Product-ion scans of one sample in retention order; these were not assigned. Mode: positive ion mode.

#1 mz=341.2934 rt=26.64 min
strong (>30%): 341.292
medium (5-30%): 324.986
weak (<5%): 296.293 146.905 327.937 314.998 192.006 201.827

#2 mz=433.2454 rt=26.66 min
strong (>30%): 98.984 433.245
medium (5-30%): 210.950 205.036 219.052 208.953 191.021 166.985 217.037 373.224 203.021 342.206 173.011 187.026 320.919
weak (<5%): 322.915 208.996 148.974

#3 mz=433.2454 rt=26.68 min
strong (>30%): 320.949 322.919 373.205
medium (5-30%): 219.037 205.071 210.891 318.911 208.979 415.387 190.996
weak (<5%): 232.996 377.045 390.241 321.924 217.072 416.272 213.031 323.931

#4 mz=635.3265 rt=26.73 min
strong (>30%): 579.399
medium (5-30%): 523.355 617.285 241.136 467.246 219.177
weak (<5%): 580.339 271.258 618.093 632.220 520.916 290.945 553.393 445.368 412.031 411.397 619.696 409.113

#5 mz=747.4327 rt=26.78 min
strong (>30%): 184.021 729.641
medium (5-30%): 478.960 185.080 730.558 689.464 688.656 721.125 704.359 507.614 648.819 674.512 711.757
weak (<5%): 628.193 548.373 483.417 692.372 677.859

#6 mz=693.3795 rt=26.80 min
strong (>30%): 505.415 675.275 448.215
medium (5-30%): 519.484 449.163 657.120 533.375 395.348 437.315 504.026 184.053 650.187 569.683 506.467 389.364 449.892 648.994 376.246

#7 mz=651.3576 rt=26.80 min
strong (>30%): 353.187 595.294 651.356
medium (5-30%): 539.231 165.031 297.125 241.062
weak (<5%): 184.073 243.114 335.182 219.174 336.186 253.099

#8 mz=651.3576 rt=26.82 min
strong (>30%): 595.333
medium (5-30%): 353.197
weak (<5%): 539.350 596.406

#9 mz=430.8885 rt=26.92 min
strong (>30%): 320.909 311.306 318.897
medium (5-30%): 343.035 312.377 208.909 342.028 341.025 413.220
weak (<5%): 210.925 372.931 403.890

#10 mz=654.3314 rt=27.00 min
strong (>30%): 598.276 635.950 637.644
medium (5-30%): 451.143 636.833 548.939 311.208 569.416 542.282 601.375 398.069 552.382 411.365 550.215 574.430 309.103 611.935 523.308

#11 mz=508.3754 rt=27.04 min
strong (>30%): 450.141 490.417 240.131 445.433 491.370 449.247 181.031
medium (5-30%): 104.098 463.470 184.109 125.061 367.335 448.081 472.321 354.263 410.314 307.311 451.139

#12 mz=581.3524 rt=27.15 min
strong (>30%): 337.023 393.085 525.179 469.117
medium (5-30%): 147.117 239.046 184.073 413.056
weak (<5%): 227.045 141.070 295.113 163.016 161.133 175.016 283.109 91.054 133.102 108.987

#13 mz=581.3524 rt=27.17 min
strong (>30%): 525.214
medium (5-30%): 563.267 526.250
weak (<5%): 521.415 564.155 469.194 184.034 565.339 572.031

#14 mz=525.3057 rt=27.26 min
strong (>30%): 403.215 402.225 327.223 469.095
medium (5-30%): 326.122 507.326 401.233 325.250 117.131 465.160 222.107 310.180 194.129 508.461 311.250
weak (<5%): 269.163 193.035 447.289

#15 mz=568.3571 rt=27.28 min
strong (>30%): 523.294
medium (5-30%): 551.414 550.370 284.261 285.320 311.229
weak (<5%): 522.363 213.130 510.379 508.281 507.364 549.255 524.586 483.217 538.053

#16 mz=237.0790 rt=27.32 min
strong (>30%): 237.079 195.036 116.968
medium (5-30%): 134.979
weak (<5%): 223.064 152.989

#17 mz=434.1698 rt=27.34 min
strong (>30%): 322.888 320.896 324.941
medium (5-30%): 386.151 417.374 210.974 418.163 399.280 228.947 379.177 375.223
weak (<5%): 208.965 321.977 212.997 323.923 238.114 325.787

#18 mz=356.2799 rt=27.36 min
strong (>30%): 267.941 266.976
medium (5-30%): 340.016 269.020 243.171 296.086 271.031 312.226 230.194 342.188 321.104 320.112 137.111
weak (<5%): 276.312 297.007 135.959

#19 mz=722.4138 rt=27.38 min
strong (>30%): 722.421 532.282
medium (5-30%): 533.254
weak (<5%): 679.405 213.007

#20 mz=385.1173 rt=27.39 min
strong (>30%): 163.060 324.326
medium (5-30%): 181.071 299.061 281.051 149.045 385.117
weak (<5%): 237.079 297.045

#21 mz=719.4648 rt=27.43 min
strong (>30%): 191.143 192.146 184.073
medium (5-30%): 193.149 135.080 149.096 136.083
weak (<5%): 163.148 664.326 185.077 663.327 150.099 530.259

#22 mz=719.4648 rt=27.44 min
strong (>30%): 702.467
medium (5-30%): 646.412 701.547 664.350 719.470
weak (<5%): 534.316 645.505 184.055 590.348 191.101 192.095 533.361 530.311

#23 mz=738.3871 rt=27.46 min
strong (>30%): 548.327
medium (5-30%): 532.427 682.632 681.499 695.572 680.535 720.438 719.532 373.247 483.223 729.113 694.562 599.126 683.569 693.777 597.498 707.402 639.565

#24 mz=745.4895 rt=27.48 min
strong (>30%): 745.494 184.057
medium (5-30%): 727.239 556.189 554.419 531.755 685.591 689.450 700.505 697.365 660.271
weak (<5%): 709.323 401.095 686.761 504.515 560.252 455.385 534.427

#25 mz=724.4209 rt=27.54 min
strong (>30%): 533.346 532.367
medium (5-30%): 534.326
weak (<5%): 213.077

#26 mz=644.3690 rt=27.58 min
strong (>30%): 626.358 588.330 627.636 584.061 327.263 590.956 573.506 600.228
medium (5-30%): 541.591 585.231 532.215 615.205 554.009 520.068 378.804 608.222 250.773 558.235

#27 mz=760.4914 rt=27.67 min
strong (>30%): 183.991
medium (5-30%): 572.155 742.629 746.306 570.233 719.193 606.560 505.212 575.631
weak (<5%): 704.393 743.711 280.956 547.375 631.418 504.216 429.056 724.582 524.331

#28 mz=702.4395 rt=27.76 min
strong (>30%): 646.487 684.300 680.239 685.403 590.424
medium (5-30%): 483.286 692.899 640.724 643.551 533.278 660.037 482.457 388.277 512.488 502.274 599.437 365.245 411.285

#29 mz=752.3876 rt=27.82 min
strong (>30%): 752.387 562.252
medium (5-30%): 530.262 709.366
weak (<5%): 213.125 695.316 245.115 184.073 708.361 546.256 694.348 652.299 548.273 340.126 191.143 654.499 563.256

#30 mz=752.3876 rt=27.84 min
strong (>30%): 562.296 530.268
medium (5-30%): 708.362 709.457 546.253 695.484 653.664 696.458 694.571 734.742
weak (<5%): 534.351 477.440 733.795 737.463 548.308 735.638 559.332

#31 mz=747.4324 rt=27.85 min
strong (>30%): 183.971
medium (5-30%): 729.548 728.636
weak (<5%): 710.995 547.350 730.778 184.947 688.457 703.397 623.647 715.347 482.768

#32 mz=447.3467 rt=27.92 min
strong (>30%): 180.984 289.098
medium (5-30%): 141.115 429.223 271.172 267.237 307.172 327.329 430.277 333.186 431.209 391.168 363.115 255.190 249.182 359.359 377.246 342.973

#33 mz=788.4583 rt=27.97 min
strong (>30%): 184.043 770.511 603.661
medium (5-30%): 771.686 690.531 729.524 704.362 185.104 653.355 506.326 383.373 630.505 732.379 730.398 650.698 450.490 629.642 647.475

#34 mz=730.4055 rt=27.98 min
strong (>30%): 674.343 702.480 496.344 524.182 266.147 712.404
medium (5-30%): 238.187 383.290 580.328 540.370 468.303 184.168 511.271 670.394 687.511 715.648 671.416 500.277

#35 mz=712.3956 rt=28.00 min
strong (>30%): 684.424 656.401
medium (5-30%): 600.251 522.275 694.491 628.325 693.831 426.907 651.620
weak (<5%): 191.150 591.526 523.134 455.363 441.351 521.322 548.316 202.982 622.860

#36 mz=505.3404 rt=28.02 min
strong (>30%): 487.271 496.785 488.313 445.395
medium (5-30%): 489.072 447.266 469.374 446.469 483.816 473.464 462.246 461.238 417.205 449.242 357.183 431.426 475.099 335.228

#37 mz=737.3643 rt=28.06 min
strong (>30%): 694.333
medium (5-30%): 695.360 680.263 718.661
weak (<5%): 693.698 681.444 530.209 722.392 639.632 546.317 545.307 677.254

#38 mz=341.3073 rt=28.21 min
strong (>30%): 285.210 267.233
medium (5-30%): 97.060 123.066 109.064 249.268 95.066 137.117 111.128 81.086 151.160 323.215 83.047
weak (<5%): 165.216 125.119 193.240 167.077 179.220

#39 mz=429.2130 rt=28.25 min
strong (>30%): 429.210
medium (5-30%): 98.984 208.953 317.085
weak (<5%): 359.028 318.922 370.963 341.017 371.958 149.044 361.962

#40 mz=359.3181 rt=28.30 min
strong (>30%): 318.856
medium (5-30%): 328.851 269.966 267.967 229.923 227.926 319.858
weak (<5%): 300.846 278.814 268.298

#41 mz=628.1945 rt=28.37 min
strong (>30%): 342.138 609.516 541.685 341.107 600.690
medium (5-30%): 610.256 311.384 591.725 592.710 508.679 484.558 553.029 485.287 269.177 612.053 481.324 554.334 445.344

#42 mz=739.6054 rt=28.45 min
strong (>30%): 721.516 641.586 381.267 681.532 696.434 455.291 405.268 695.713 679.553 665.475
medium (5-30%): 522.456 683.497 399.338 663.421 457.220 703.339 469.464 623.030

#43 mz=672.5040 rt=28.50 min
strong (>30%): 672.511
medium (5-30%): 655.222 654.352 612.151 631.374 492.814 577.286 401.776 611.267 510.489 587.473 505.161 625.405 583.677 663.199 436.473 601.204 421.182

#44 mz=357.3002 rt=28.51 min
strong (>30%): 268.982 339.370
medium (5-30%): 265.317 267.111 319.262 328.168 287.108 270.251 268.025 245.179 138.115 288.139 332.062 348.824

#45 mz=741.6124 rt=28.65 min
strong (>30%): 681.376 685.496 683.604 723.443 682.647 643.498 732.778 705.415
medium (5-30%): 523.360 305.099 665.150 664.464 457.475 467.196 724.422 711.385 693.201 384.248

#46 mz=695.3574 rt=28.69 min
strong (>30%): 677.953 676.295 607.605 522.648 635.511 184.121 465.288 639.255 597.407 340.306 645.788 651.478 500.391 457.207
medium (5-30%): 676.959 507.198 659.265 336.713

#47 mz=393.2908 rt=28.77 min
strong (>30%): 375.203
medium (5-30%): 333.025 263.326 337.110 281.204 357.397 203.230 256.189 358.240 349.176 361.279 316.983 277.175 335.186 350.176 155.015 225.044 262.189

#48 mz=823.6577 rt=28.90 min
strong (>30%): 423.262
medium (5-30%): 805.656 725.550 736.543 640.571
weak (<5%): 763.804 787.566 781.474 780.534 405.196 764.673 604.405 703.741

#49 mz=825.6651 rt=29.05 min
strong (>30%): 424.326 425.311 423.318
medium (5-30%): 807.726 723.492 727.760
weak (<5%): 766.653 790.123 784.650 607.685 783.314 749.414 305.966 805.365

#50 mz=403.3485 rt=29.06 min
strong (>30%): 385.310 367.292
medium (5-30%): 384.317 366.297 357.313 365.356
weak (<5%): 383.419 175.112 272.197 343.257 176.055 258.132 273.237 230.164 231.110 220.219 277.235 248.172

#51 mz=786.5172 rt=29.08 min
strong (>30%): 184.054 768.421 726.395
medium (5-30%): 727.512 568.470 601.862 751.198 728.668 730.459 591.566 769.220 555.377 742.224 758.812 556.506 667.549 502.485 743.090

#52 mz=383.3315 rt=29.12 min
strong (>30%): 365.331 366.415
medium (5-30%): 323.176 355.172 327.249 338.237 109.040 187.142 271.255 347.062 241.163 199.239 247.268 135.038 340.793 381.078 207.158 286.141

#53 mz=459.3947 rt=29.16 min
strong (>30%): 403.179 441.304 399.333
medium (5-30%): 442.307 400.303 404.421 383.374 437.011 385.189 423.364 443.389 347.209 401.104 451.257 327.136 307.287 192.936 233.150

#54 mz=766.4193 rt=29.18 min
strong (>30%): 766.419 184.073 668.473
medium (5-30%): 146.981 133.086 707.506 327.174
weak (<5%): 291.231 548.255 328.179 219.173 260.749 330.806 312.262 743.481 455.196 449.478 760.414

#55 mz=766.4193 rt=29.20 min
strong (>30%): 668.581 749.490
medium (5-30%): 707.624 548.314 748.447 690.022 706.433 708.514 482.313 625.575 184.061 431.216 547.358 456.385 705.505 667.451 455.293 720.688

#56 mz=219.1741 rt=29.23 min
strong (>30%): 219.175 163.159 201.236 203.193 159.171
medium (5-30%): 178.052 201.988 145.153 135.130 141.094 175.204 191.163 173.104 182.903 121.129
weak (<5%): 140.018 161.201

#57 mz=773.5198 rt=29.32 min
strong (>30%): 756.630 184.083 755.487
medium (5-30%): 342.347 688.525 185.146 699.530 715.899 632.664 717.790 584.519 737.995 486.670 633.514 730.640 386.406 700.465 579.776

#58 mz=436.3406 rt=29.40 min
strong (>30%): 98.984
medium (5-30%): 210.950 184.073 125.000 212.947
weak (<5%): 211.953 208.954 324.911 152.071 394.839 228.998 137.923 260.916 138.103 191.811 243.780

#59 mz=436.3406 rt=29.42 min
strong (>30%): 391.185 322.951 324.872
medium (5-30%): 323.973 418.356 419.327 210.959 321.993 320.966 212.930 325.955 428.099 400.373
weak (<5%): 277.100 348.158 361.175 275.039 380.309

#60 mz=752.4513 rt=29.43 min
strong (>30%): 752.456 314.111 533.281
medium (5-30%): 315.114 532.278 219.174 184.073 370.174 371.177 152.007 534.283 220.177 562.251 185.094 241.156
weak (<5%): 316.117 242.160 589.342

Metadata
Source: Homo sapiens
MS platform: LTQ Orbitrap Velos
Method: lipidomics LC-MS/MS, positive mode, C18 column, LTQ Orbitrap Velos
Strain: Calu-3
Material: cultured lung cells, lipid extract
Time: 48 h
Treatment: mock infection
Extract: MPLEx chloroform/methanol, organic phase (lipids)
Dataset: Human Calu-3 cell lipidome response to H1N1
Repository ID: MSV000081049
